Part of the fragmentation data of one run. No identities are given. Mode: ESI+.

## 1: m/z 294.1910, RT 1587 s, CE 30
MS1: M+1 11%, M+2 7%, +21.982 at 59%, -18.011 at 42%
m/z (Th) | relative abundance
64.024 | 0.93
73.255 | 0.87
88.809 | 0.94
130.848 | 1.00
171.394 | 0.92
181.792 | 0.87
231.299 | 0.99

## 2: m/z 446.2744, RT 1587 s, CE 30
m/z (Th) | relative abundance
76.910 | 0.22
85.899 | 0.22
88.112 | 1.00
104.992 | 0.29
171.901 | 0.26
230.081 | 0.31
280.852 | 0.24

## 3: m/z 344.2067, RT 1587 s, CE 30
m/z (Th) | relative abundance
88.112 | 1.00
102.954 | 0.25
166.040 | 0.22
215.016 | 0.22

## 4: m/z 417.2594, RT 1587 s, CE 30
m/z (Th) | relative abundance
59.060 | 1.00
63.834 | 0.33
73.500 | 0.33
78.529 | 0.33
129.625 | 0.34

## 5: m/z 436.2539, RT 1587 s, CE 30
m/z (Th) | relative abundance
74.096 | 0.59
88.112 | 0.47
149.023 | 1.00
322.749 | 0.37

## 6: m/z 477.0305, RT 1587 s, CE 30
m/z (Th) | relative abundance
59.060 | 1.00
87.042 | 0.34
88.112 | 0.40
306.854 | 0.52
349.256 | 0.33
363.377 | 0.41
370.653 | 0.31

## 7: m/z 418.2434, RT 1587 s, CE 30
m/z (Th) | relative abundance
59.060 | 0.45
74.096 | 0.63
88.112 | 1.00
110.068 | 0.37
128.954 | 0.41
133.998 | 0.45

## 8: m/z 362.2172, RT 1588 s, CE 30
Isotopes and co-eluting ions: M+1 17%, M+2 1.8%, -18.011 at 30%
m/z (Th) | relative abundance
59.060 | 0.29
77.874 | 0.27
104.992 | 1.00
151.878 | 0.39
251.231 | 0.31

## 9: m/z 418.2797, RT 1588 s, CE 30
m/z (Th) | relative abundance
88.112 | 1.00
171.663 | 0.35
213.704 | 0.44
326.391 | 0.38

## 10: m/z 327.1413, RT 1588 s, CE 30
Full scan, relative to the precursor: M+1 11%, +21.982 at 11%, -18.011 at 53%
m/z (Th) | relative abundance
58.514 | 0.96
59.281 | 0.86
66.445 | 0.89
101.049 | 0.92
218.577 | 1.00

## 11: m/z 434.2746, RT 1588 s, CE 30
m/z (Th) | relative abundance
59.060 | 0.41
74.096 | 0.78
88.112 | 1.00
214.075 | 0.35
261.134 | 0.34
341.766 | 0.36
346.085 | 0.37

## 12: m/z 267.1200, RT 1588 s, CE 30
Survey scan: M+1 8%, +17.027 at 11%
m/z (Th) | relative abundance
89.910 | 0.64
123.080 | 0.60
207.099 | 0.51
267.120 | 1.00

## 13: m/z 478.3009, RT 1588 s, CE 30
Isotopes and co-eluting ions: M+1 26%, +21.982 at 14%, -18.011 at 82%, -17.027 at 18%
m/z (Th) | relative abundance
59.060 | 0.32
88.112 | 1.00
144.026 | 0.27
168.821 | 0.32
173.192 | 0.31
202.925 | 0.32
235.109 | 0.28

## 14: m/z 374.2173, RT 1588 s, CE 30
m/z (Th) | relative abundance
59.060 | 0.95
84.996 | 0.46
88.112 | 1.00
128.954 | 0.99
222.805 | 0.48

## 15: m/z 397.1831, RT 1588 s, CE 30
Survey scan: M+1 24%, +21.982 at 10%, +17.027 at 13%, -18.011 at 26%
m/z (Th) | relative abundance
62.675 | 0.88
96.789 | 0.89
103.604 | 0.90
169.471 | 0.86
214.920 | 1.00
282.748 | 0.80
299.559 | 0.84
397.178 | 0.97

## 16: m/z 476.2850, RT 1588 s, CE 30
m/z (Th) | relative abundance
59.060 | 0.88
90.025 | 0.74
212.785 | 0.73
306.852 | 1.00
463.189 | 0.79

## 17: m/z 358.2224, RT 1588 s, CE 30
m/z (Th) | relative abundance
86.103 | 0.33
88.112 | 1.00
102.927 | 0.40
177.874 | 0.35
181.938 | 0.36
292.965 | 0.39

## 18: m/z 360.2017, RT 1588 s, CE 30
m/z (Th) | relative abundance
55.978 | 0.31
57.791 | 0.29
59.060 | 0.42
64.638 | 0.32
72.473 | 0.37
73.866 | 0.36
84.666 | 0.32
88.112 | 1.00

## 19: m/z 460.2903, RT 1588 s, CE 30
m/z (Th) | relative abundance
59.060 | 0.70
88.112 | 1.00
102.128 | 0.37
119.085 | 0.88
247.291 | 0.43

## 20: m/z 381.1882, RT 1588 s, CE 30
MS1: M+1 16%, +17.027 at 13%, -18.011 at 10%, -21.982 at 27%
m/z (Th) | relative abundance
59.060 | 0.78
71.668 | 0.97
75.797 | 1.00
91.359 | 0.81
111.083 | 0.93

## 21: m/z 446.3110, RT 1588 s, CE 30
m/z (Th) | relative abundance
59.060 | 0.52
88.112 | 1.00
158.115 | 0.32
282.272 | 0.34
294.749 | 0.39

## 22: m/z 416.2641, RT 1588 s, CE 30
m/z (Th) | relative abundance
59.060 | 0.55
87.091 | 0.46
88.112 | 1.00
178.988 | 0.45
355.088 | 0.43

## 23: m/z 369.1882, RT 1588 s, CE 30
m/z (Th) | relative abundance
71.514 | 0.52
73.854 | 0.56
92.889 | 0.49
110.830 | 0.53
192.944 | 0.54
204.912 | 1.00

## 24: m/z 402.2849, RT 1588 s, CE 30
m/z (Th) | relative abundance
59.060 | 0.49
76.038 | 0.33
85.972 | 0.39
88.112 | 1.00
102.127 | 0.47
186.819 | 0.32
209.084 | 0.31

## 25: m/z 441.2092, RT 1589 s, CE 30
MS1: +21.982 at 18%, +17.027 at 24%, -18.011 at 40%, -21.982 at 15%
m/z (Th) | relative abundance
145.472 | 0.93
259.516 | 1.00
344.143 | 0.97

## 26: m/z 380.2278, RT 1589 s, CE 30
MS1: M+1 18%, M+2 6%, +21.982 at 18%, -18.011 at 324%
m/z (Th) | relative abundance
70.985 | 0.89
110.334 | 0.90
112.886 | 1.00
146.369 | 0.88

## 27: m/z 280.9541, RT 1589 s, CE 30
m/z (Th) | relative abundance
52.077 | 0.21
104.992 | 1.00
185.099 | 0.20
212.958 | 0.22

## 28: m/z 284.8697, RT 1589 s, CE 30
m/z (Th) | relative abundance
91.089 | 0.09
130.070 | 0.09
164.920 | 1.00
185.081 | 0.09
222.742 | 0.11

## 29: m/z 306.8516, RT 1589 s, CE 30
m/z (Th) | relative abundance
164.920 | 1.00
216.127 | 0.15
249.296 | 0.15

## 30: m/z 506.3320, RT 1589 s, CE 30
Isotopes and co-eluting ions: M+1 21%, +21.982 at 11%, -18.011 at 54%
m/z (Th) | relative abundance
88.112 | 1.00
97.064 | 0.32
438.841 | 0.36

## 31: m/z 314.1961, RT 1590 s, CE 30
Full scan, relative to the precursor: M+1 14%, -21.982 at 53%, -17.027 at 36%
m/z (Th) | relative abundance
61.794 | 0.80
66.645 | 0.81
110.711 | 0.85
118.387 | 0.82
224.823 | 1.00

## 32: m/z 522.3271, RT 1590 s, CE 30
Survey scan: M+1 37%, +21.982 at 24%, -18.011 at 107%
m/z (Th) | relative abundance
58.305 | 0.68
59.388 | 0.71
65.621 | 0.70
88.112 | 1.00
96.293 | 0.74
97.763 | 0.71
104.618 | 0.69
121.457 | 0.71
237.817 | 0.73

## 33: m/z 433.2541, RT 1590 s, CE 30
m/z (Th) | relative abundance
59.060 | 1.00
59.072 | 0.32
104.992 | 0.47
186.997 | 0.40
341.842 | 0.38

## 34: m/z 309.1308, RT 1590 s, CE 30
m/z (Th) | relative abundance
52.029 | 0.36
67.906 | 0.37
121.079 | 0.32
309.130 | 1.00

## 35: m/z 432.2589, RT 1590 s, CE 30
m/z (Th) | relative abundance
57.034 | 0.31
59.060 | 0.46
88.112 | 1.00
162.123 | 0.37
171.928 | 0.44
248.026 | 0.39
376.128 | 0.40

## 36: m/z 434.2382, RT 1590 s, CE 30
m/z (Th) | relative abundance
88.112 | 1.00
90.561 | 0.47
178.848 | 0.41
256.588 | 0.47

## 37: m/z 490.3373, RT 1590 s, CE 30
m/z (Th) | relative abundance
57.001 | 0.44
68.884 | 0.46
88.112 | 1.00
123.081 | 0.44
151.937 | 0.51
179.044 | 0.51
306.851 | 0.48
343.362 | 0.46
416.945 | 0.50

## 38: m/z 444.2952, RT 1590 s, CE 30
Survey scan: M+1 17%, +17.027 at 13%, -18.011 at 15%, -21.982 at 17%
m/z (Th) | relative abundance
58.587 | 0.68
60.730 | 0.68
78.983 | 0.76
102.128 | 0.73
113.453 | 0.77
113.523 | 0.71
114.231 | 0.81
128.586 | 0.71
164.412 | 0.75
313.704 | 1.00

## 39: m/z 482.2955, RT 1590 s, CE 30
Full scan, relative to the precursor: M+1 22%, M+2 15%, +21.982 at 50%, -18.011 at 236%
m/z (Th) | relative abundance
59.885 | 0.85
69.759 | 0.82
98.400 | 1.00
159.232 | 0.82
161.540 | 0.82
236.927 | 0.85
331.963 | 0.80

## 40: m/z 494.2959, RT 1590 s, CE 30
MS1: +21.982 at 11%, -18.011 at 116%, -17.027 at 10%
m/z (Th) | relative abundance
81.775 | 1.00
246.118 | 0.95
357.340 | 0.97

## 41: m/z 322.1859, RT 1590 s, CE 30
m/z (Th) | relative abundance
55.164 | 0.80
68.386 | 0.95
88.790 | 0.83
95.637 | 0.86
99.044 | 1.00
160.496 | 0.71
179.564 | 0.70
204.684 | 0.84
265.446 | 0.80
298.795 | 0.91

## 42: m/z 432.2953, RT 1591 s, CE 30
m/z (Th) | relative abundance
51.872 | 0.49
54.290 | 0.41
54.659 | 0.41
73.560 | 0.41
85.583 | 0.44
88.112 | 1.00
111.539 | 0.50
136.828 | 0.46
197.685 | 0.47
209.797 | 0.44
250.524 | 0.43

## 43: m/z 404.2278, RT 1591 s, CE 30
m/z (Th) | relative abundance
50.697 | 0.31
58.805 | 0.26
85.785 | 0.35
88.112 | 1.00
193.860 | 0.31
301.799 | 0.28

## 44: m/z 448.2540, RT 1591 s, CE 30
m/z (Th) | relative abundance
56.666 | 0.55
88.112 | 1.00
108.313 | 0.59

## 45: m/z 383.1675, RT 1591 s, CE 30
m/z (Th) | relative abundance
115.840 | 0.99
134.036 | 0.89
137.058 | 1.00
209.878 | 0.85
378.111 | 0.99

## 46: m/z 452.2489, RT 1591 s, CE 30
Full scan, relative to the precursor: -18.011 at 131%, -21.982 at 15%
m/z (Th) | relative abundance
50.060 | 0.79
56.916 | 1.00
61.027 | 0.93
66.050 | 0.77

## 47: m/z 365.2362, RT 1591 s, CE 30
m/z (Th) | relative abundance
59.060 | 1.00
68.070 | 0.63
104.992 | 0.66
142.008 | 0.62

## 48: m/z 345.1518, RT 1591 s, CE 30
m/z (Th) | relative abundance
59.060 | 0.63
88.112 | 0.45
104.992 | 1.00
137.015 | 0.31
182.933 | 0.28
209.219 | 0.39
262.981 | 0.46
294.888 | 0.29

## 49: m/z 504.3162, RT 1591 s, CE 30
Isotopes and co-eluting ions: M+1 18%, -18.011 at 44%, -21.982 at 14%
m/z (Th) | relative abundance
78.733 | 0.80
88.112 | 1.00
97.406 | 0.81
264.126 | 0.97
467.576 | 0.83

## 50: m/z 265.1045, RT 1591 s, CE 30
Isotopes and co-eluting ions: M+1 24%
m/z (Th) | relative abundance
65.266 | 0.55
65.610 | 0.56
100.248 | 0.58
157.383 | 0.57
265.105 | 1.00

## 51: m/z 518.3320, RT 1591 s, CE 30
m/z (Th) | relative abundance
161.683 | 0.91
175.005 | 1.00

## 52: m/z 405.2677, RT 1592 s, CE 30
m/z (Th) | relative abundance
59.060 | 0.83
88.111 | 1.00
164.921 | 0.82
283.244 | 0.65
333.356 | 0.76
377.952 | 0.61
395.937 | 0.67

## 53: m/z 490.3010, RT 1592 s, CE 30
m/z (Th) | relative abundance
54.995 | 0.79
57.162 | 0.84
69.477 | 1.00
74.096 | 0.88
88.112 | 0.95

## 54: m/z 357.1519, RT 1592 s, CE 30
m/z (Th) | relative abundance
80.114 | 0.96
91.446 | 0.98
243.665 | 1.00
287.447 | 0.94

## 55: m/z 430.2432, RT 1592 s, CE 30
m/z (Th) | relative abundance
58.958 | 0.44
88.112 | 1.00
218.762 | 0.44
291.730 | 0.50
342.263 | 0.51

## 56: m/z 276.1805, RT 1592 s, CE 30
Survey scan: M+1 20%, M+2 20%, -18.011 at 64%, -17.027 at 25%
m/z (Th) | relative abundance
89.381 | 0.95
171.101 | 1.00

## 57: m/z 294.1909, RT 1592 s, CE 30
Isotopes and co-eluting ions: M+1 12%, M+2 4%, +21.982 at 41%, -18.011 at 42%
m/z (Th) | relative abundance
56.938 | 0.81
63.916 | 1.00
115.968 | 0.95

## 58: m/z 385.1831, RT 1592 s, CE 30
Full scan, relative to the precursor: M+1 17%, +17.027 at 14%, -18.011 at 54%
m/z (Th) | relative abundance
56.996 | 0.53
91.036 | 0.56
92.050 | 0.51
97.064 | 1.00
109.065 | 1.00
123.042 | 0.69
315.820 | 0.58

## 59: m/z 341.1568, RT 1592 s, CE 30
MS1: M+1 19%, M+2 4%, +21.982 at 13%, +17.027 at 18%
m/z (Th) | relative abundance
50.937 | 0.57
51.868 | 0.58
72.331 | 0.55
82.764 | 0.61
149.769 | 0.48
209.079 | 0.82
341.153 | 1.00

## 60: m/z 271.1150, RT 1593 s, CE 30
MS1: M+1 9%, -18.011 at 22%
m/z (Th) | relative abundance
81.637 | 0.85
113.016 | 1.00
123.041 | 0.85
148.751 | 0.81
258.612 | 0.84

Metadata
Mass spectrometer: Thermo Orbitrap ID-X Tribrid
Study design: Lipidomics of C. elegans comparing wild type, osm-8 null mutants and osm-8; ptr-23 double mutants grown under isotonic conditions. The study asks how skin-expressed osm-8 and ptr-23 alter lysosomal lipids such as BMP.
This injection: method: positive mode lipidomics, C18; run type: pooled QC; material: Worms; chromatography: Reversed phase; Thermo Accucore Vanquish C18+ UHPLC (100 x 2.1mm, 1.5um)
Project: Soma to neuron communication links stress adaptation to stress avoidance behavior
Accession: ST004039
